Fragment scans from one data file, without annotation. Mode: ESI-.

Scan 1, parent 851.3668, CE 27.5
mass = [265.1444, 321.0791, 361.0741, 557.2204, 585.2153, 586.2181]
rel = [32, 82, 78, 193, 1000, 75]

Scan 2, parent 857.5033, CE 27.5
mass = [59.9098, 71.4334, 78.6316, 85.0042, 91.8478, 116.9283]
rel = [859, 794, 752, 819, 753, 1000]

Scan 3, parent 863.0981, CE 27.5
mass = [96.9601, 125.0244, 151.0036, 153.0193, 175.0399, 177.0192, 178.9985, 285.0403, 303.0508, 383.0075]
rel = [169, 821, 140, 118, 149, 198, 119, 748, 655, 1000]

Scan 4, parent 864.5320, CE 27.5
mass = [98.9502, 307.3765, 392.2501, 809.5228]
rel = [825, 906, 922, 1000]

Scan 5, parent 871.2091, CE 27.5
mass = [96.9601, 125.0245, 161.0244, 227.0349, 229.0503, 255.0298, 256.0376, 284.0326, 285.0403, 431.0981]
rel = [42, 137, 55, 314, 46, 431, 41, 503, 514, 1000]

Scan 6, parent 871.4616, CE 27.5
mass = [61.9882, 81.0344, 96.9601, 168.0277, 209.1175, 277.2191, 309.2076, 473.6980, 714.3196, 871.4617]
rel = [515, 318, 1000, 299, 518, 380, 512, 298, 316, 763]

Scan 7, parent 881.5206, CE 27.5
mass = [108.0216, 124.0165, 138.0320, 203.0352, 215.0347, 241.0505, 255.0656, 441.2639, 837.5294, 881.5201]
rel = [94, 167, 95, 107, 77, 315, 69, 261, 200, 1000]

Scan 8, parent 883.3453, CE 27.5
mass = [265.1809, 281.1756, 293.1758, 309.1706, 310.1774, 311.1860, 634.2833, 635.2909, 677.3021, 839.3555]
rel = [73, 80, 552, 1000, 118, 60, 74, 92, 276, 175]

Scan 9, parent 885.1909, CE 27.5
mass = [79.9573, 96.9601, 285.0400, 431.0981, 453.0857, 454.0870]
rel = [52, 1000, 20, 31, 649, 21]

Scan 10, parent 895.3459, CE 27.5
mass = [190.0269, 192.0064, 193.0141, 194.0219, 206.0219, 207.0297, 234.0168, 249.0404, 312.0484, 327.0719]
rel = [50, 580, 201, 125, 50, 273, 220, 103, 176, 1000]

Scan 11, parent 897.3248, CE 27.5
mass = [124.0166, 261.1493, 277.1444, 289.1443, 295.1547, 307.1549, 323.1498, 324.1564, 691.2811, 853.3342]
rel = [156, 73, 67, 108, 107, 1000, 871, 110, 391, 217]

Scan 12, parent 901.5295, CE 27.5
mass = [78.9188, 96.9600, 171.1027, 192.9425, 277.2178, 397.1343]
rel = [1000, 877, 705, 544, 730, 907]

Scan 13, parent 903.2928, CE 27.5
mass = [109.0295, 151.0037, 153.0193, 255.0297, 271.0248, 289.0715, 300.0273, 301.0351, 425.0871, 447.0929]
rel = [102, 68, 134, 114, 217, 86, 507, 371, 66, 1000]

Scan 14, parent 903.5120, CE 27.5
mass = [293.1757, 299.0052, 313.0200, 333.1559, 581.3329, 609.3276, 610.3311, 903.5101]
rel = [72, 24, 21, 62, 209, 1000, 43, 88]

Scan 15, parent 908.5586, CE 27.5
mass = [103.0148, 175.1819, 268.1430, 347.0607, 503.0249, 571.7382]
rel = [940, 791, 1000, 828, 863, 916]

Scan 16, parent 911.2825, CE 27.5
mass = [71.0138, 164.0115, 192.0064, 193.0141, 207.0298, 234.0170, 235.0244, 331.1764, 373.1866, 493.0986]
rel = [46, 46, 735, 463, 198, 41, 37, 37, 54, 1000]

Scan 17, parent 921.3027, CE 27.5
mass = [151.0037, 163.0037, 178.9987, 243.0294, 255.0297, 271.0247, 300.0273, 301.0351, 447.0930, 448.0960]
rel = [88, 23, 43, 47, 122, 246, 561, 413, 1000, 23]

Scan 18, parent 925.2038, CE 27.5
mass = [151.0037, 163.0038, 178.9984, 243.0296, 255.0297, 271.0247, 300.0273, 301.0351, 447.0930, 448.0972]
rel = [90, 21, 42, 45, 137, 267, 504, 369, 1000, 22]

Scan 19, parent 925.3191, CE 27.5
mass = [221.1545, 237.1495, 249.1494, 265.1443, 266.1518, 267.1596, 632.2697, 633.2760, 675.2867, 837.3395]
rel = [93, 87, 450, 1000, 107, 76, 82, 196, 118, 109]

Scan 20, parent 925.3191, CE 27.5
mass = [221.1545, 237.1495, 249.1494, 265.1443, 266.1518, 267.1596, 632.2697, 633.2760, 675.2867, 837.3395]
rel = [93, 87, 450, 1000, 107, 76, 82, 196, 118, 109]

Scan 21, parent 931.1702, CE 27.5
mass = [151.0037, 178.9986, 243.0302, 255.0297, 271.0247, 300.0274, 301.0351, 447.0930, 448.0966]
rel = [77, 27, 42, 105, 213, 498, 368, 1000, 28]

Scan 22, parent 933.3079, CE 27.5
mass = [139.0038, 209.0818, 227.0919, 239.0931, 255.0875, 267.0872, 283.0822, 445.1340, 771.2554, 933.3055]
rel = [128, 82, 87, 119, 388, 424, 1000, 165, 361, 462]

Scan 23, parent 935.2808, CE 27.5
mass = [151.0036, 178.9985, 214.0269, 242.0218, 270.0170, 271.0247, 287.0197, 316.0221, 317.0296, 463.0881]
rel = [49, 49, 36, 31, 38, 217, 130, 740, 140, 1000]

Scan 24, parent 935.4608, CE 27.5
mass = [123.0089, 293.1762, 349.1102, 389.1054, 613.2830, 641.2781, 642.2798]
rel = [20, 26, 91, 75, 209, 1000, 25]

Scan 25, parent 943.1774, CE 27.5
mass = [151.0036, 178.9986, 192.0065, 193.0142, 271.0246, 287.0195, 316.0221, 317.0297, 463.0881, 479.0826]
rel = [52, 50, 50, 72, 242, 123, 744, 153, 1000, 148]

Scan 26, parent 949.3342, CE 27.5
mass = [151.0036, 178.9984, 243.0295, 255.0297, 271.0246, 300.0273, 301.0351, 447.0929, 448.0952, 457.2462]
rel = [83, 39, 33, 111, 202, 520, 401, 1000, 23, 24]

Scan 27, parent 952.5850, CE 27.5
mass = [66.0577, 71.0652, 83.1036, 96.9601, 129.0197, 157.1801, 473.2736, 759.9381]
rel = [618, 591, 572, 1000, 884, 556, 805, 731]

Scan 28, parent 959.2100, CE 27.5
mass = [151.0036, 178.9986, 214.0273, 242.0221, 270.0168, 271.0246, 287.0193, 316.0221, 317.0295, 463.0880]
rel = [46, 45, 41, 37, 40, 211, 121, 657, 133, 1000]

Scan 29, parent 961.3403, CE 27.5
mass = [139.0036, 237.1132, 255.1236, 267.1236, 283.1187, 295.1187, 311.1136, 473.1658, 799.2872, 961.3401]
rel = [100, 143, 147, 136, 469, 486, 1000, 128, 383, 548]

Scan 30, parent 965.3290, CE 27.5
mass = [151.0038, 178.9983, 214.0272, 242.0217, 270.0173, 271.0248, 287.0193, 316.0222, 317.0299, 463.0883]
rel = [48, 40, 43, 32, 44, 215, 125, 708, 138, 1000]

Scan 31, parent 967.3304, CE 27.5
mass = [163.0764, 191.0713, 193.0869, 225.0767, 237.0767, 253.0716, 254.0792, 387.1301, 416.1320, 579.1931]
rel = [78, 223, 273, 110, 195, 861, 61, 76, 98, 1000]

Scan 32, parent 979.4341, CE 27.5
mass = [71.0502, 73.0293, 83.0503, 112.0166, 237.2222, 265.2172, 293.2121, 337.2020]
rel = [157, 20, 27, 28, 1000, 118, 727, 728]

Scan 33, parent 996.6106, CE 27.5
mass = [96.9604, 155.1095, 265.8386, 291.2049, 348.0411, 392.9457, 579.8076]
rel = [712, 813, 754, 700, 770, 790, 1000]

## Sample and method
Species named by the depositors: Ardisia japonica
Mass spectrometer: Q Exactive
Study: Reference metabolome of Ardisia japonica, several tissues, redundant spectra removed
